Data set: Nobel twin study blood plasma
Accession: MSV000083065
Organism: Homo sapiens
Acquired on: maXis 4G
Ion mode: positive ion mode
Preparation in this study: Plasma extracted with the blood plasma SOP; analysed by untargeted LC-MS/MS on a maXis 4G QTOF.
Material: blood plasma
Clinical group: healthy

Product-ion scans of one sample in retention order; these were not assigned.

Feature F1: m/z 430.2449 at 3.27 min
84.0792:25.0
115.0175:15.2
124.1218:15.2
159.0739:25.0
216.1263:60.9
270.0312:17.6
343.9973:17.2
353.7893:15.6
386.9483:21.1
430.2388:100.0

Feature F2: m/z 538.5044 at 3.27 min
150.9669:22.1
184.1306:19.4
188.9707:23.4
372.4036:22.5
431.9454:18.9
449.1806:18.5
498.5002:60.4
499.6560:23.0
507.4942:100.0
508.0186:32.4

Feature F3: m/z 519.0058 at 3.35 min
312.0564:19.6
323.0476:17.8
339.2220:20.9
345.0984:17.3
421.2374:21.3
458.5512:17.3
497.7910:21.3
498.4889:43.6
503.4770:21.3
507.4986:100.0

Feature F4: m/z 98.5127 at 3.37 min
77.0022:23.7
77.9984:12.9
85.0237:19.8
87.0045:100.0
94.0288:19.8
96.0099:34.5

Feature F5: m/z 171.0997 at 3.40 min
86.9929:5.5
93.0697:4.6
122.0219:4.2
131.9307:8.3
143.9975:16.4
147.9433:5.3
149.9395:8.0
153.0981:6.0
168.0629:8.3
171.0983:100.0

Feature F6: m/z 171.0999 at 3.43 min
88.0139:7.6
95.0863:8.2
97.0656:10.6
113.0912:9.3
129.9828:7.6
130.0831:7.1
131.9138:12.3
137.9598:8.2
147.0344:7.6
171.1004:100.0

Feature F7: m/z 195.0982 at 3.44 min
76.9319:14.0
108.9885:16.7
130.0608:14.9
134.8891:25.4
135.0466:100.0
159.0285:16.2
164.0772:13.6
165.0086:21.5
165.0575:15.4
185.7881:15.4

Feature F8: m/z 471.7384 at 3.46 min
86.0969:100.0
110.0764:11.8
132.1019:65.1
175.0351:11.3
201.1205:17.3
245.1876:21.3
253.9463:11.8
349.6503:17.6
397.6865:16.6
431.0891:12.5

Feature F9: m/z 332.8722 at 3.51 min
99.0438:23.2
123.1161:38.4
143.0946:78.6
145.0495:27.9
190.1260:38.1
202.1073:100.0
216.1245:66.6
250.1523:31.4
261.8298:42.8
262.1671:27.0

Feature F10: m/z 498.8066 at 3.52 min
123.1162:18.5
220.0486:10.2
242.1500:11.0
285.1480:12.4
339.2088:11.0
385.2084:11.0
391.7446:14.0
415.2823:10.8
424.6967:11.0
498.8036:100.0

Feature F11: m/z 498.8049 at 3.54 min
137.0939:11.4
184.0968:10.7
184.1397:10.7
216.1219:30.3
242.1366:15.1
251.1712:12.2
290.9379:12.2
346.9744:10.7
391.7364:29.3
498.8053:100.0

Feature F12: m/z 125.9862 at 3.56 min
84.9601:100.0
102.9700:16.1
105.0397:21.9
109.0626:12.5
109.1037:24.1
110.0185:15.2
113.0260:16.5
113.9639:18.8
115.9430:14.3
124.0501:21.0

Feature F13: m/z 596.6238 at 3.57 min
86.0979:28.0
171.1135:55.0
185.0996:18.7
263.1508:17.0
400.9769:17.7
539.5885:67.7
539.9229:100.0
540.2646:33.7
540.5810:45.0
540.9161:23.7

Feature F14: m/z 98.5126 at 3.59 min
76.0195:15.0
76.0889:7.8
78.0001:43.8
79.0172:7.8
80.9740:7.0
87.0044:42.5
88.0241:21.8
90.9474:9.1
94.0298:9.8
96.0101:100.0

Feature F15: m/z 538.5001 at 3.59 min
136.0005:22.0
167.0561:19.6
232.8513:21.5
312.9651:24.8
498.4852:100.0
499.4807:24.8
507.4926:83.2
507.9933:21.5
518.9985:25.7
527.5037:22.0

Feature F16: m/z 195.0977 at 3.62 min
95.0514:14.5
98.9890:15.0
108.9876:15.4
135.0441:93.6
139.0052:18.8
153.0005:14.1
155.0408:15.4
168.9963:15.0
184.0577:18.4
195.0977:100.0

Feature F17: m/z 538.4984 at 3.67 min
161.0445:14.7
293.1101:12.1
340.9711:13.3
404.4977:19.9
428.9526:13.0
470.5306:13.5
489.1905:11.8
495.1497:13.0
507.4972:100.0
510.0057:11.8

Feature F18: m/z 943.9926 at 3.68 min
229.9242:22.5
302.9916:14.8
511.8589:21.8
522.0560:14.8
535.0204:14.8
536.8995:16.2
620.9191:14.8
789.7000:19.6
940.6438:17.3
944.0004:100.0

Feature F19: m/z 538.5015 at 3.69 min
200.0973:11.5
220.0233:11.7
235.0757:11.2
271.0689:13.7
374.7045:13.1
435.9708:12.6
498.4937:100.0
507.5003:97.0
507.9895:32.3
520.0064:12.0

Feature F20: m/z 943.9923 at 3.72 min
350.9023:21.5
537.0884:16.5
562.8529:15.4
566.9189:18.1
610.8259:18.8
668.4924:15.4
787.7606:19.2
802.2444:15.8
941.5220:16.1
943.9952:100.0

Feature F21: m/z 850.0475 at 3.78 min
175.9928:7.7
227.9310:7.3
246.9198:7.0
248.9212:7.6
299.9287:8.3
543.9661:8.3
675.9860:11.7
808.0040:100.0
809.0085:26.4
850.0507:17.5

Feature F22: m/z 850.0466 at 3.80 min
227.9256:6.7
236.9645:8.1
245.9402:12.4
299.9283:4.4
312.8011:5.2
319.9295:5.5
675.9728:10.8
808.0078:100.0
809.0037:21.0
850.0399:17.2

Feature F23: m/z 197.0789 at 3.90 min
76.9291:10.6
123.0899:13.1
126.0618:9.4
126.9966:10.9
139.9645:11.9
140.9550:9.7
152.9937:12.2
155.1185:13.7
178.1326:9.7
197.0776:100.0

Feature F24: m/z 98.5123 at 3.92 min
82.9950:13.2
87.0044:100.0
88.0053:34.5
96.0079:73.2

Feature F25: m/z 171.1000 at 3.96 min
96.0605:7.0
97.0136:7.1
97.1021:8.0
105.0040:6.3
111.0773:6.3
125.0874:6.8
131.9290:6.3
152.9560:6.6
163.0074:8.7
171.0992:100.0

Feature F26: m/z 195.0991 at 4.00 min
108.0914:65.5
111.0805:63.6
118.9442:52.7
119.9531:56.4
135.0427:100.0
137.1321:65.5
154.0662:70.9
162.0127:69.1
169.0741:60.0
172.0669:83.7

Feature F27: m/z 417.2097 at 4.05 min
140.0691:13.6
150.9763:12.2
186.0529:15.2
233.0549:15.6
285.1698:12.2
299.1474:15.6
337.0644:13.2
392.8243:16.9
399.1685:19.5
417.2106:100.0

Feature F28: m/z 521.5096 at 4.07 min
143.0647:19.9
176.0722:19.1
231.0555:17.8
276.8876:19.5
351.0007:18.3
498.4948:45.2
498.6577:19.1
504.3730:21.2
507.5014:100.0
519.2098:38.2

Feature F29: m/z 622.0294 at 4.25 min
248.9155:2.8
289.9458:2.4
290.0128:2.3
331.9581:3.2
333.9480:2.5
475.9992:3.3
477.9884:3.1
540.0053:12.4
558.0204:2.4
622.0298:100.0

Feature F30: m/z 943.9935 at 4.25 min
80.9386:16.2
438.5301:15.1
511.5250:13.6
563.9007:15.8
625.9840:13.6
721.2646:20.6
818.8924:14.0
824.4005:14.7
835.0284:15.1
943.9847:100.0

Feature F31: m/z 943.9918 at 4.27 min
94.0620:13.3
230.9241:11.4
329.9837:10.3
352.9178:11.9
501.0129:10.0
509.2749:10.3
590.4872:11.4
639.1810:11.1
744.9304:10.3
943.9954:100.0

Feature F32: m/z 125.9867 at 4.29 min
84.9598:100.0
105.1121:3.1
108.9954:8.9
120.9850:8.9
123.0048:11.2

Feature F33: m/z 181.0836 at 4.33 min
93.0735:18.1
119.0145:19.1
123.0421:27.0
123.0821:100.0
132.9602:30.2
140.0323:21.9
141.9649:17.7
156.1430:20.9
159.9707:37.2
181.0871:40.5

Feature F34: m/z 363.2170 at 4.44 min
121.0628:28.9
123.0810:26.7
145.1011:16.0
147.1190:16.4
212.1237:15.1
255.1749:23.6
268.1834:17.9
286.0893:15.4
309.1803:16.0
363.2148:100.0

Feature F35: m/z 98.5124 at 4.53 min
77.9985:16.5
85.0230:25.7
87.0047:100.0
95.0140:17.3
96.0100:51.4
97.0100:18.1

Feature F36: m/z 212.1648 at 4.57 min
84.9596:26.1
91.0605:18.6
111.0766:14.8
125.9859:27.7
126.9981:20.5
132.9680:15.1
149.9398:40.5
193.0018:24.6
200.1029:41.7
212.1631:100.0

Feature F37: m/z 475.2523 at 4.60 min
162.0130:5.6
291.9625:7.5
296.9513:5.6
360.0558:6.8
368.9232:5.9
452.2142:6.4
455.1586:7.4
468.4255:5.6
470.9482:6.2
475.2522:100.0

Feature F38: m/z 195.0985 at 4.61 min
83.9313:28.6
104.9845:41.4
121.0992:34.6
123.0474:39.1
127.0904:33.8
131.9416:24.8
137.0562:33.1
138.0669:100.0
177.0853:35.3
178.0925:26.3

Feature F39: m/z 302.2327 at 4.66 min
85.0301:52.9
144.1056:18.0
186.0459:11.6
192.9228:13.8
210.8190:13.5
243.1592:16.2
247.0835:30.3
247.1763:12.5
300.1621:11.6
302.2301:100.0

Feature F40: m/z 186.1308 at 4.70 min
75.0273:13.0
84.9610:99.4
113.0947:12.1
117.9850:13.7
145.1055:26.4
163.0894:13.0
163.1190:100.0
181.0310:11.7
181.1174:14.0
183.0192:18.6

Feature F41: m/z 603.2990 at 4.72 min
144.0862:15.2
155.8831:15.2
281.0263:16.7
292.1358:20.6
389.0078:15.6
418.1000:17.9
425.0851:17.9
462.4540:16.7
523.6609:16.0
603.2991:100.0

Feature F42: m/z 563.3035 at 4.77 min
158.0607:5.7
213.0061:5.3
250.0468:4.2
330.8654:4.2
444.7020:3.8
451.1170:3.8
507.4798:4.8
534.5075:5.4
560.1671:4.7
563.3033:100.0

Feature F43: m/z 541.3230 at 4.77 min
86.0982:8.6
177.1106:8.6
215.1298:42.0
259.1641:9.6
285.1327:8.6
308.9511:11.1
498.4962:30.0
507.5064:100.0
516.5040:11.8
523.3182:15.7

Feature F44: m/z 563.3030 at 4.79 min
133.0679:10.5
140.0678:7.3
215.1299:10.3
235.1300:7.5
300.7314:7.7
325.0179:8.1
372.2091:7.5
426.5063:7.9
526.9801:11.1
563.3012:100.0

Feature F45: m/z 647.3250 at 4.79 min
99.9881:9.0
207.0915:9.0
402.8778:9.0
423.0510:10.1
507.9665:10.1
526.9901:9.0
566.7797:9.6
631.2283:10.4
645.0105:9.3
647.3289:100.0

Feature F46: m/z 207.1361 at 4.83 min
79.0549:9.5
84.9585:9.2
100.0488:9.7
102.9751:8.5
103.0676:9.0
152.0338:10.9
166.0070:8.5
174.9602:14.4
193.0536:9.9
207.1358:100.0

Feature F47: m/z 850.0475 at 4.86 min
185.9498:6.8
226.9096:5.6
230.9267:5.0
543.9590:5.3
563.9597:5.2
655.9881:4.8
808.0015:100.0
809.0012:19.7
810.0208:7.8
850.0506:26.8

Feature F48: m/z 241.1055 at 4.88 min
85.0660:6.8
112.9575:5.9
139.9622:7.6
141.9604:9.6
153.0008:8.1
156.9960:7.9
159.9617:11.3
215.0651:6.4
217.0700:7.9
241.1047:100.0

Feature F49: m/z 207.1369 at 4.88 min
128.9831:26.9
151.0366:15.8
164.1188:23.5
183.0164:12.3
184.9518:14.6
185.0112:16.5
189.1000:15.0
191.1696:18.1
197.0368:20.0
207.1357:100.0

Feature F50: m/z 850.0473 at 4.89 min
245.9346:7.2
319.9268:3.6
471.9669:3.9
543.9670:3.3
563.9725:4.4
675.9872:4.0
808.0016:100.0
809.0061:15.6
828.0753:3.3
850.0575:11.1

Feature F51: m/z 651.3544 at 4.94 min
354.8632:18.2
360.9698:16.4
376.0607:15.0
478.8380:13.9
522.8824:15.7
530.2150:13.5
533.0795:15.7
573.1096:14.6
632.3780:14.6
651.3564:100.0

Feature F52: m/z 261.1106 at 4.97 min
131.0876:7.5
158.0232:7.5
160.9886:7.5
173.9115:7.3
194.9934:10.1
214.0853:8.0
223.0462:12.0
242.1212:8.7
249.0293:8.7
261.1080:100.0

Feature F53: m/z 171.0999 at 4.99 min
84.9578:4.7
85.0641:7.7
98.0275:3.3
109.1024:9.2
111.0797:11.5
113.0586:6.8
128.0153:8.5
146.9609:7.0
153.1266:10.3
171.1007:100.0

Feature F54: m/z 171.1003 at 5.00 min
95.0878:8.3
111.0826:10.8
117.0057:11.2
128.9861:7.5
129.0905:7.1
130.0043:6.9
146.9942:17.9
147.9351:7.3
148.0710:11.2
171.0989:100.0

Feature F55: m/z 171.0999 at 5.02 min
109.0670:8.5
109.1026:9.2
111.0806:9.2
117.0067:6.9
125.0928:7.9
129.9797:7.2
133.0534:7.2
149.9404:10.4
154.9675:9.0
171.1007:100.0

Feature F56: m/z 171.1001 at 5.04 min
77.9526:7.3
111.0447:9.9
111.0823:16.0
125.0953:7.5
131.9366:7.0
146.0441:9.2
153.0891:7.3
157.0719:11.5
165.0088:15.0
171.0985:100.0

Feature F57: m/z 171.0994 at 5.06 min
78.9959:9.6
81.0644:10.3
84.9583:8.4
111.0760:10.3
125.0950:18.4
131.0043:13.2
143.0325:9.1
152.1444:8.4
165.0076:9.8
171.1011:100.0

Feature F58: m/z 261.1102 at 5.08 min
123.0798:8.6
129.0244:8.3
149.1315:8.6
162.9720:9.1
176.9504:12.0
214.0159:10.8
235.0913:10.3
251.0728:8.6
256.9175:8.6
261.1131:100.0

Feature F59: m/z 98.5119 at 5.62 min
78.0017:27.6
87.0045:100.0
88.0238:15.5
90.9449:4.7
94.0283:22.8
96.0107:83.2
97.0065:13.4

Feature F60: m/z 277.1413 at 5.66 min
82.9454:17.3
84.0825:22.2
117.0510:19.1
121.0975:21.3
155.8038:24.4
201.0498:16.0
213.9774:19.1
241.0651:16.0
252.0598:19.1
277.1436:100.0

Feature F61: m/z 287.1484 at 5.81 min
98.9755:9.6
113.0601:100.0
114.0673:11.3
127.1082:6.5
203.0063:6.5
229.1498:6.0
230.1254:5.8
269.0250:9.6
269.2312:6.5
281.0790:7.8

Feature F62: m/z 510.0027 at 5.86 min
104.1123:33.3
184.0757:100.0
245.0419:33.3
258.9573:26.5
271.0423:30.2
330.0193:29.6
331.8715:32.7
362.7042:24.7
415.3151:25.9
452.4959:27.1

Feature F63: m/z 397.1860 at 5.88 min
137.0021:6.7
244.9949:6.5
273.0252:9.6
281.1913:8.9
304.8354:12.9
310.9232:8.9
311.1468:7.2
367.1661:6.8
370.1987:7.4
397.1806:100.0

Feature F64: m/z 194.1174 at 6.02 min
83.0224:100.0
83.0745:63.6
98.9835:35.2
126.9977:65.9
135.0419:79.5
136.0504:44.3
150.0177:42.0
164.9900:50.0
166.8676:36.4
176.9719:46.6

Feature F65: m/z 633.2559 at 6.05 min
120.0842:7.7
190.0880:8.5
206.0941:5.1
255.1117:13.5
266.0811:5.4
299.1379:33.1
300.1592:8.4
399.1569:4.8
429.1680:7.9
633.2565:100.0

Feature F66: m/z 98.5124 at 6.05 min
87.0035:100.0
88.0034:16.2

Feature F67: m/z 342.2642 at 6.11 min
85.0298:57.8
95.0487:10.3
99.1164:9.6
125.9890:11.0
207.1350:10.8
280.0463:11.5
283.1937:23.0
284.1965:18.5
326.0217:10.8
342.2622:100.0

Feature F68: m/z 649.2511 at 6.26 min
131.0694:7.9
169.0840:7.1
211.1190:7.0
225.1078:7.4
271.1375:12.9
299.0331:7.3
299.1413:100.0
300.1418:15.5
446.0638:7.3
530.8146:8.2

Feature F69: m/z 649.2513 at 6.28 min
225.1024:6.2
239.1165:6.7
255.1071:7.3
299.1389:100.0
300.1434:8.4
301.1425:8.2
410.1494:5.6
428.1582:6.6
433.0952:6.1
649.2498:35.4

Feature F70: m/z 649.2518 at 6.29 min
135.0159:15.2
183.0608:13.3
205.0981:17.1
240.1238:13.6
255.1159:25.3
257.1291:13.6
299.1404:100.0
428.1491:15.5
579.1475:13.3
649.2545:73.7

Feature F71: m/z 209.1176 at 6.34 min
84.9653:15.4
88.9547:14.1
125.9769:15.8
127.0403:14.9
153.0525:19.5
169.0463:12.9
184.9860:12.5
187.0782:32.4
194.1038:16.6
209.1149:100.0

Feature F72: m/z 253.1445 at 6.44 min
81.0693:13.4
134.9639:11.2
177.0904:13.2
194.9176:10.3
195.1037:10.0
210.1233:14.4
225.1492:51.4
226.1513:19.1
230.8684:9.6
253.1485:100.0

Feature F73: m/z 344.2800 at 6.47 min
85.0289:59.3
105.0728:6.2
150.8923:6.0
166.0571:6.2
183.1786:17.9
199.0745:6.0
285.2119:11.5
299.0982:6.2
325.2496:15.1
344.2839:100.0

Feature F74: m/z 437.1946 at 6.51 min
80.9474:14.3
99.9881:19.4
213.0652:17.6
233.0541:15.4
263.1614:14.7
313.2141:15.4
314.0316:16.5
382.1488:16.8
432.9716:19.0
437.1908:100.0

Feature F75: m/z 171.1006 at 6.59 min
84.9577:5.8
120.0523:17.4
149.9408:21.0
150.0102:11.3
151.9386:15.5
153.0876:12.6
160.0078:8.7
171.1016:100.0

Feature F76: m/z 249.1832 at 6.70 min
113.0169:10.7
134.9610:8.3
138.0539:8.5
159.0204:8.3
178.0564:24.0
191.0331:12.5
192.9548:11.0
212.0573:9.7
237.9516:9.0
249.1839:100.0

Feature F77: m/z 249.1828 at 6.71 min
100.9892:10.8
133.9975:19.0
141.9924:10.1
147.0814:11.4
178.0574:11.4
189.0333:12.7
193.0643:12.1
207.0469:11.4
227.1231:13.7
249.1827:100.0

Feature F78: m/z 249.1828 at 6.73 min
80.9476:16.2
97.9943:17.8
107.0851:15.4
137.0584:17.4
169.0582:17.0
178.0582:34.4
213.1277:20.3
229.0740:14.5
236.0850:18.3
249.1820:100.0

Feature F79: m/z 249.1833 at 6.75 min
107.0864:14.3
140.0501:11.8
162.0303:12.7
169.0562:26.8
178.0571:14.1
187.0622:19.1
230.9484:13.0
236.0896:30.4
245.0919:16.1
249.1832:100.0

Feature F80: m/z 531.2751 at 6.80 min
111.0439:2.3
118.0861:2.9
119.0860:100.0
120.0895:8.5
133.0652:11.9
135.0806:3.7
263.1284:11.5
397.2033:4.3
411.1837:2.7
531.2754:10.9

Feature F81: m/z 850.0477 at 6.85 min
119.0875:7.8
135.0805:3.6
415.2140:12.9
416.2209:3.5
437.1942:100.0
438.1993:13.8
439.2008:3.6
808.0021:40.3
809.0018:7.1
850.0519:14.3

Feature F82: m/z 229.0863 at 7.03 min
105.0333:15.7
142.9933:8.1
148.0901:15.5
151.0151:10.0
151.0397:72.1
163.9368:7.9
179.0220:8.5
186.9855:8.9
209.0076:10.4
229.0892:100.0

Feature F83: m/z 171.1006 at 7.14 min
84.9622:11.3
86.9740:12.2
107.0873:13.4
108.9120:11.8
109.1019:11.3
111.0400:16.4
113.9416:11.8
138.9860:16.8
151.0135:16.8
171.0976:100.0

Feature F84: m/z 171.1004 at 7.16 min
111.0829:13.1
131.9324:11.6
133.0314:13.1
141.9801:12.0
149.9396:40.2
150.0109:14.3
153.0929:14.3
156.0592:12.0
165.0134:20.7
171.1002:100.0

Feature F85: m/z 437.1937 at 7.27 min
86.0957:7.4
173.1263:7.2
192.8792:8.0
194.9583:11.1
201.1868:8.0
239.1341:9.6
258.9426:10.2
268.8320:9.6
349.0278:8.7
437.1929:100.0

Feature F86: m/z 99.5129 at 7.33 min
79.9982:16.4
87.0055:72.3
88.0049:44.9
88.0223:10.9
89.0001:15.2
90.9482:9.0
96.0090:38.7
97.0090:100.0
98.0089:23.0

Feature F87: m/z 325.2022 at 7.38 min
141.0896:9.9
153.0540:10.7
181.0495:13.2
191.1078:24.5
209.1173:100.0
210.1173:11.1
237.1145:72.0
238.1244:10.8
269.1377:45.0
325.2047:18.1

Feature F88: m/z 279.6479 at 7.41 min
95.0881:24.2
124.9953:42.3
154.9391:35.1
180.9575:32.5
184.0717:100.0
187.8499:22.7
221.1230:26.3
226.9384:32.5
239.0921:22.2
240.1028:83.5

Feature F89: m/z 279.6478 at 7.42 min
123.0090:27.5
124.9982:58.2
140.0342:27.5
167.0482:25.4
171.0350:28.6
184.0745:69.8
184.9980:27.5
219.0649:25.4
222.1231:33.3
240.0979:100.0

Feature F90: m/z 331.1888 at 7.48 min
138.9236:14.5
195.0305:11.7
221.1138:12.0
248.9797:12.0
251.2099:11.7
276.1581:76.3
277.1700:17.3
311.2519:12.6
313.0984:12.9
331.1900:100.0

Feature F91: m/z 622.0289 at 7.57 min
104.1074:15.6
186.9658:6.1
311.9467:6.3
477.9920:6.4
540.0107:8.9
544.3216:5.5
558.0217:6.0
566.3276:8.7
620.2562:6.3
622.0284:100.0

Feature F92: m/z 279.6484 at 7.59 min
79.0528:15.9
81.0684:18.9
104.1072:69.6
133.0641:100.0
134.0718:20.4
149.0325:16.7
162.9581:17.4
184.0721:96.7
224.1109:17.0
240.1015:43.7

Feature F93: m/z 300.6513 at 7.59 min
91.0481:16.2
116.9827:16.6
125.0019:34.9
162.0607:17.0
184.0729:100.0
201.1348:21.0
213.9124:20.5
249.1204:16.2
285.0062:28.0
291.1375:38.0

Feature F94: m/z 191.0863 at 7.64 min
80.9494:7.2
85.1005:7.2
129.9792:7.0
131.9311:6.8
142.0578:8.4
164.1069:8.0
168.9453:11.7
187.0546:7.2
189.0683:13.5
191.0872:100.0

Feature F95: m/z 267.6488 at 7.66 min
86.0985:18.5
98.9829:17.9
118.9223:19.6
125.0028:28.3
136.9291:28.9
181.0261:21.6
184.0751:59.4
216.9800:19.0
240.1011:100.0
241.1087:25.2

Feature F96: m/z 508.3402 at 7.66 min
86.0975:30.1
104.1054:23.4
184.0741:100.0
315.2747:10.6
460.1825:13.1
463.2481:10.2
490.3442:13.4
496.3394:11.1
500.2958:9.4
508.3461:87.7

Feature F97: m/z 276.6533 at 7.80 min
104.1072:29.9
140.9240:32.6
162.1021:27.9
184.0756:100.0
193.0016:25.2
221.1205:37.4
228.9775:23.8
229.1550:25.9
235.1770:26.5
268.1436:25.2

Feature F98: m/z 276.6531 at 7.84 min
104.1043:33.3
112.9930:39.3
124.9989:46.0
131.0023:58.6
151.1141:32.0
162.9513:34.0
184.0766:100.0
185.0731:28.0
198.9484:31.3
256.0231:45.3

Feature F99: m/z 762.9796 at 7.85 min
104.1075:100.0
180.9577:7.5
184.0736:38.1
198.9697:5.9
313.2738:9.7
459.2474:18.7
478.3248:8.3
518.3264:19.4
519.3318:10.4
762.9802:53.4

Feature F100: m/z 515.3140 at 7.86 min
86.0978:13.4
104.1075:64.6
105.1103:13.0
146.9844:16.7
184.0730:7.4
313.2742:19.4
459.2498:45.1
460.2547:10.1
478.3326:14.0
515.3135:100.0
